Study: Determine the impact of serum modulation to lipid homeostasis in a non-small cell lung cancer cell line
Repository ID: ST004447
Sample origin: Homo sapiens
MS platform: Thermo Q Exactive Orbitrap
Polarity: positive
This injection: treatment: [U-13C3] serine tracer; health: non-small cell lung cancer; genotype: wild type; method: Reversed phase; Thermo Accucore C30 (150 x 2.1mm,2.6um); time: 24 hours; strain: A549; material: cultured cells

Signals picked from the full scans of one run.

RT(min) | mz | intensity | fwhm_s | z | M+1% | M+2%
23.14 | 549.487 | 2.6e5 | 12 | 1 | 39 | -
23.14 | 1003.771 | 2.5e5 | 7 | 1 | 75 | 26
23.14 | 849.768 | 1.8e5 | 17 | - | - | -
23.14 | 815.652 | 1.7e5 | 10 | 1 | 62 | -
23.15 | 867.684 | 1.4e5 | 18 | - | - | -
23.15 | 283.169 | 9.6e4 | 189 | - | - | -
23.15 | 1019.745 | 9.0e4 | 5 | - | - | -
23.15 | 253.195 | 8.6e4 | 137 | - | - | -
23.16 | 882.754 | 4.6e5 | 6 | 1 | 55 | -
23.16 | 858.754 | 1.9e5 | 17 | 1 | 56 | -
23.16 | 521.456 | 1.6e5 | 9 | - | - | -
23.17 | 996.800 | 4.9e5 | 7 | 1 | 63 | -
23.17 | 773.662 | 3.8e5 | 8 | 1 | 48 | -
23.17 | 977.756 | 2.5e5 | 8 | 1 | 73 | -
23.17 | 523.472 | 1.8e5 | 10 | - | - | -
23.17 | 797.733 | 1.3e5 | 9 | - | - | -
23.17 | 495.441 | 1.2e5 | 6 | - | - | -
23.17 | 826.729 | 8.7e4 | 4 | - | - | -
23.18 | 841.668 | 2.2e5 | 12 | 1 | 62 | -
23.19 | 899.777 | 2.2e5 | 16 | - | - | -
23.20 | 762.603 | 1.8e5 | 15 | 1 | 65 | -
23.20 | 961.803 | 1.6e5 | 10 | 1 | 47 | -
23.20 | 1054.797 | 1.1e5 | 5 | - | - | -
23.20 | 547.471 | 1.1e5 | 12 | - | - | -
23.21 | 851.709 | 5.8e5 | 19 | - | - | -
23.21 | 1055.797 | 2.2e5 | 7 | 1 | 65 | -
23.23 | 1057.295 | 2.0e5 | 18 | 1 | 51 | -
23.23 | 411.093 | 8.7e4 | 100 | - | - | -
23.23 | 572.307 | 8.6e4 | 86 | - | - | -
23.24 | 852.713 | 3.4e5 | 17 | 1 | 30 | -
23.25 | 561.560 | 9.6e4 | 118 | - | - | -
23.27 | 1029.787 | 1.1e5 | 13 | - | - | -
23.27 | 875.707 | 9.6e4 | 6 | 1 | 67 | -
23.28 | 337.075 | 1.2e5 | 110 | - | - | -
23.28 | 226.042 | 8.8e4 | 98 | - | - | -
23.29 | 894.812 | 8.5e4 | 9 | - | - | -
23.31 | 757.667 | 2.3e5 | 6 | 1 | 51 | -
23.33 | 453.429 | 1.4e5 | 6 | - | - | -
23.33 | 313.273 | 1.0e5 | 35 | - | - | -
23.33 | 691.658 | 1.0e5 | 6 | - | - | -
23.34 | 726.696 | 7.2e5 | 6 | 1 | 43 | 13
23.34 | 313.179 | 9.3e4 | 233 | - | - | -
23.35 | 731.651 | 2.3e5 | 7 | 1 | 50 | -
23.35 | 986.815 | 2.2e5 | 7 | 1 | 72 | -
23.36 | 1092.305 | 2.6e5 | 7 | 2 | 120 | -
23.36 | 1093.804 | 2.2e5 | 7 | 1 | 57 | -
23.37 | 518.497 | 8.6e4 | 39 | - | - | -
23.38 | 1050.846 | 5.2e5 | 8 | 1 | 80 | 40
23.38 | 960.800 | 2.2e5 | 7 | - | - | -
23.38 | 610.595 | 1.1e5 | 163 | - | - | -
23.38 | 1091.304 | 1.0e5 | 3 | 2 | 181 | -
23.38 | 393.297 | 9.2e4 | 155 | - | - | -
23.38 | 272.172 | 8.8e4 | 38 | - | - | -
23.39 | 630.331 | 1.6e5 | 25 | - | - | -
23.39 | 915.740 | 1.1e5 | 9 | - | - | -
23.40 | 1094.303 | 1.8e5 | 6 | - | - | -
23.40 | 977.755 | 1.3e5 | 6 | 1 | 72 | -
23.40 | 1005.786 | 1.1e5 | 5 | 1 | 82 | -
23.41 | 910.785 | 7.5e5 | 12 | 1 | 64 | -
23.41 | 603.534 | 1.3e5 | 7 | - | - | -
23.42 | 969.729 | 6.8e5 | 7 | 1 | 69 | 29
23.42 | 977.834 | 3.9e5 | 8 | 1 | 36 | -
23.42 | 694.327 | 1.2e5 | 31 | - | - | -
23.43 | 979.771 | 1.9e5 | 15 | - | - | -
23.43 | 250.038 | 9.3e4 | 205 | - | - | -
23.44 | 884.769 | 3.4e5 | 21 | 1 | 60 | -
23.44 | 733.550 | 1.9e5 | 39 | - | - | -
23.44 | 705.581 | 1.3e5 | 8 | - | - | -
23.44 | 1164.286 | 1.1e5 | 82 | - | - | -
23.44 | 650.522 | 1.0e5 | 6 | - | - | -
23.45 | 577.517 | 3.6e5 | 6 | 1 | 52 | -
23.45 | 649.517 | 1.4e5 | 7 | - | - | -
23.45 | 905.758 | 1.2e5 | 4 | - | - | -
23.45 | 556.297 | 9.9e4 | 161 | - | - | -
23.46 | 955.793 | 3.4e5 | 6 | - | - | -
23.46 | 839.709 | 2.7e5 | 13 | - | - | -
23.46 | 683.599 | 2.0e5 | 9 | 1 | 48 | -
23.46 | 980.774 | 1.5e5 | 19 | - | - | -
23.46 | 929.776 | 1.2e5 | 7 | - | - | -
23.46 | 910.256 | 1.0e5 | 58 | - | - | -
23.46 | 1228.298 | 1.0e5 | 30 | - | - | -
23.46 | 985.697 | 9.3e4 | 5 | 1 | 89 | -
23.46 | 670.242 | 8.6e4 | 118 | - | - | -
23.47 | 630.332 | 1.5e5 | 10 | - | - | -
23.48 | 623.502 | 1.4e5 | 7 | - | - | -
23.48 | 365.105 | 1.1e5 | 214 | - | - | -
23.49 | 812.763 | 7.4e5 | 6 | - | - | -
23.49 | 954.789 | 5.1e5 | 6 | - | - | -
23.49 | 556.534 | 2.8e5 | 6 | 1 | 39 | -
23.49 | 538.145 | 1.4e5 | 719 | - | - | -
23.49 | 956.795 | 1.4e5 | 6 | - | - | -
23.49 | 778.230 | 1.1e5 | 104 | - | - | -
23.49 | 453.238 | 1.1e5 | 20 | - | - | -
23.49 | 738.602 | 8.7e4 | 14 | - | - | -
23.49 | 542.390 | 8.7e4 | 60 | - | - | -
23.49 | 322.176 | 8.7e4 | 5 | - | - | -
23.49 | 299.079 | 8.5e4 | 3 | - | - | -
23.49 | 516.292 | 8.5e4 | 94 | - | - | -
23.50 | 834.699 | 6.0e5 | 6 | 1 | 49 | 20
23.50 | 551.502 | 1.9e5 | 7 | - | - | -
